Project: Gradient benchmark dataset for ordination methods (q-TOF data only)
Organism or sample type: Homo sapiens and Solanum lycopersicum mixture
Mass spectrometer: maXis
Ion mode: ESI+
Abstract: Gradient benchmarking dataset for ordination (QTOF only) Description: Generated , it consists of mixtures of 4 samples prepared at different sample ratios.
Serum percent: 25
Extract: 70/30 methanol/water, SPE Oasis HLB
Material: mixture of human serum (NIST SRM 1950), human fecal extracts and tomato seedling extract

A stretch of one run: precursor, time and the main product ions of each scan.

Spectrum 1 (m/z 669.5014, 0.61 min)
m/e	height
477.9930	7
522.4335	4
540.0074	19
541.0161	6
582.0083	5
602.0179	17
603.0264	5
621.9387	9
622.0289	100
623.0305	25
624.0316	6

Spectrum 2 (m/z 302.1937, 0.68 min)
m/e	height
81.0727	6
84.0827	10
93.0719	5
102.0924	100
120.0810	10
123.1145	33
124.1173	6
128.1078	15
135.0670	6
145.0487	16
180.0656	7
180.1396	5
188.9688	5
197.8930	11
202.1048	19
215.9074	6
226.8943	10
245.1576	6
251.0069	6
295.1696	5
302.1978	14

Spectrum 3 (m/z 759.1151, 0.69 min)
m/e	height
121.0649	31
138.0929	5
622.0290	100
623.0231	14

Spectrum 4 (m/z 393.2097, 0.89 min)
m/e	height
149.0257	5
216.0825	5
311.1861	5
329.1736	9
329.9437	4
337.1768	4
347.1919	5
393.2106	100

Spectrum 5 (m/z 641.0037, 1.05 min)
m/e	height
290.9251	6
475.9887	6
476.9793	10
518.0079	12
520.0028	9
537.9516	5
539.9964	7
562.0150	7
582.0176	19
602.0222	100
603.0267	24
619.9664	7
620.9799	6
622.0289	5
637.9697	7
641.0046	8

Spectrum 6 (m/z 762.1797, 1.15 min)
m/e	height
129.0494	5
133.0480	4
201.0133	6
303.0531	9
317.0874	7
331.1013	7
463.1423	100
464.1448	7
479.1050	4
602.0068	6
622.0371	7
631.0887	5
677.9793	6
721.9589	8
722.9680	6

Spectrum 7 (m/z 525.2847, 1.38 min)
m/e	height
177.0727	5
274.9101	5
335.1687	5
453.1129	5
525.2908	100

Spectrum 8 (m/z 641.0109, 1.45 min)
m/e	height
206.9741	4
326.1279	6
333.0545	17
335.0703	5
337.2113	8
455.9958	9
518.0073	18
538.0092	5
540.0100	7
563.0046	6
582.0114	9
583.0191	9
602.0202	100
603.0201	11
641.0106	7

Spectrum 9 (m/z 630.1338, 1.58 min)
m/e	height
129.0555	8
185.0109	9
201.0080	20
203.0188	7
219.0184	23
237.0264	7
245.0331	7
303.0503	100
304.0530	19
324.0231	15
325.0283	17
331.1012	91
347.0689	9
359.0100	10
377.0182	37
378.0229	9
395.0293	27
419.0298	18
485.0353	15
487.0844	11
503.0466	14
504.0532	7

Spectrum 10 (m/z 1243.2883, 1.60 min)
m/e	height
303.0504	15
331.0994	4
629.0493	6
633.1421	100
634.1459	35
635.1512	7

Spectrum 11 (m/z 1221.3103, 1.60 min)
m/e	height
303.0495	100
304.0525	17
465.1021	12

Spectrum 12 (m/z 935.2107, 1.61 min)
m/e	height
85.0287	5
129.0542	12
147.0654	6
201.0053	6
219.0173	7
245.0333	6
303.0502	100
304.0533	12
305.0517	5
419.0327	5
465.1031	5
476.0844	5
503.0559	6
630.1454	10
630.6413	4
631.1024	20
632.0965	4
649.1064	48
650.1162	16
651.1174	5

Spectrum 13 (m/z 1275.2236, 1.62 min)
m/e	height
303.0486	5
452.9865	5
503.0319	10
517.0267	5
518.0087	8
519.0206	54
520.0264	18
521.0248	12
633.1407	11
634.1415	4
656.0021	6
658.0065	100
659.0066	38
660.0109	13
664.0795	4
665.0812	23
666.0851	7
667.0828	6

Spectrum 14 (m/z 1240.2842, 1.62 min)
m/e	height
303.0490	21
633.1417	100
634.1468	18
649.1058	6

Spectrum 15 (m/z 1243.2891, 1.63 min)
m/e	height
303.0509	13
633.1411	100
634.1448	26
635.1506	7

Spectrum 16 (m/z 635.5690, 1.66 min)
m/e	height
185.0424	4
201.0023	5
219.0179	5
303.0494	38
324.0219	11
325.0298	15
326.0294	5
331.0992	75
332.1015	18
341.0037	4
377.0178	26
395.0260	11
487.0825	5
503.0504	5
622.0259	49
623.0316	9
633.1447	100

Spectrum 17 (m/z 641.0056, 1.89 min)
m/e	height
163.0728	5
309.9567	5
331.9391	5
339.2166	11
435.9766	7
455.9806	8
475.9940	5
497.9966	5
522.0038	11
540.0108	8
541.9947	5
562.0101	12
582.0202	12
599.9540	7
602.0231	100
603.0222	8
619.9578	8
623.0381	5
637.9726	6

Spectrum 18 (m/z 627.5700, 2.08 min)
m/e	height
158.9933	6
185.0101	7
219.0190	7
287.0570	22
288.0577	10
324.9945	15
343.0125	11
351.9564	6
353.9665	7
361.0229	26
374.0059	6
379.0266	12
393.9727	8
487.0579	6
541.9852	7
542.0250	6
543.0148	7
560.0263	10
622.0247	63
623.0272	14
624.0325	100
625.0400	61

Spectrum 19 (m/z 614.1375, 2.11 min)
m/e	height
110.0693	13
158.9955	8
177.0185	6
185.0099	8
185.0882	7
219.0168	24
245.0422	7
287.0553	92
288.0549	22
303.0514	13
308.0316	21
309.0362	23
317.0679	6
331.1002	100
347.0597	12
361.0238	25
379.0327	8
380.0381	10
385.0174	6
469.0474	8
471.0918	11
487.0609	13

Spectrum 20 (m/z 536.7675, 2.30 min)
m/e	height
112.0756	17
414.3367	13
415.3384	4
527.7632	100
528.2646	57
528.7665	22
529.2689	6

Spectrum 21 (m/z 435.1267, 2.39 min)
m/e	height
161.1338	20
162.1352	7
163.1163	5
231.0642	100
232.0717	8
255.2064	10
273.0764	48
273.2207	28
274.2222	13
385.3076	4
414.3402	33
415.3375	26
416.3456	5

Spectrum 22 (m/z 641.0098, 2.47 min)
m/e	height
125.9916	5
126.9708	4
150.0538	5
204.9779	6
339.2235	7
455.9837	4
472.1659	4
480.9997	5
518.0012	8
538.0224	8
539.9982	9
562.0148	11
582.0178	27
602.0233	100
603.0330	8
617.9728	7
619.9627	8
622.0364	7
641.0167	9

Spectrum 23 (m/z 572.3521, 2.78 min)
m/e	height
142.1209	7
161.1294	9
177.0070	6
234.1859	6
235.1055	8
255.2092	54
273.2265	6
339.2166	9
414.3372	16
428.3484	6
435.2816	7
490.0067	7
572.3578	100

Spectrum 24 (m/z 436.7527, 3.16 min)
m/e	height
161.1324	10
255.2107	11
273.2206	10
398.3409	7
416.3516	100
417.3543	30
418.3560	5

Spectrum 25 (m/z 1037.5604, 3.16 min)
m/e	height
416.3514	8
1034.5541	100
1035.5568	92
1037.5625	12

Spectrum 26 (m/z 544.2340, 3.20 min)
m/e	height
161.1308	9
185.9610	7
186.9705	5
187.9776	7
199.9784	6
203.9708	6
209.9614	7
215.9707	13
234.9904	6
255.2098	19
273.2224	13
275.9915	43
276.9988	17
287.9923	8
288.9993	7
290.0087	6
302.0081	6
378.0227	20
398.3391	10
416.3516	100
417.3546	32
418.3565	7

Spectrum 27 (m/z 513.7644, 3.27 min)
m/e	height
97.0271	4
115.0374	5
119.0877	5
124.1074	4
126.1252	4
145.0482	3
145.1036	5
147.1149	6
161.1318	20
162.1346	3
255.2098	12
256.2149	5
273.2202	5
317.0851	3
416.3541	25
417.3559	7
442.1989	10
442.7137	4
449.1215	10
504.7565	10
505.2614	7
513.7661	100

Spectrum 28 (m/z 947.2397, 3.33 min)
m/e	height
125.0240	6
167.0686	10
207.0650	34
251.0902	13
273.0394	8
280.0910	6
301.0351	44
302.0427	15
303.0847	8
327.0518	11
353.0311	7
467.0686	6
479.0946	14
480.0988	4
485.0707	22
508.0953	6
603.1096	7
621.1269	17
622.1339	5
639.1345	100
640.1382	46
641.1370	8

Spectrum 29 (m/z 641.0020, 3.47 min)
m/e	height
96.0471	6
177.0498	12
197.0816	6
201.0598	7
232.1125	7
272.1266	6
287.9475	8
337.2096	7
460.0909	6
540.0073	7
542.0009	6
562.0011	8
582.0162	8
602.0210	100
603.0209	15
622.0197	9
637.9600	6
641.0043	6

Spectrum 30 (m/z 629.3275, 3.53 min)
m/e	height
91.0561	8
99.0466	5
105.0687	7
109.0624	9
149.0294	5
159.1242	5
161.1323	12
163.0372	7
175.0425	12
193.1268	6
207.0643	100
208.0697	15
251.2029	9
255.2106	7
369.1223	6
416.3541	30
417.3557	9
560.2306	7
561.2440	5
578.4000	16
622.0198	10
626.9905	6
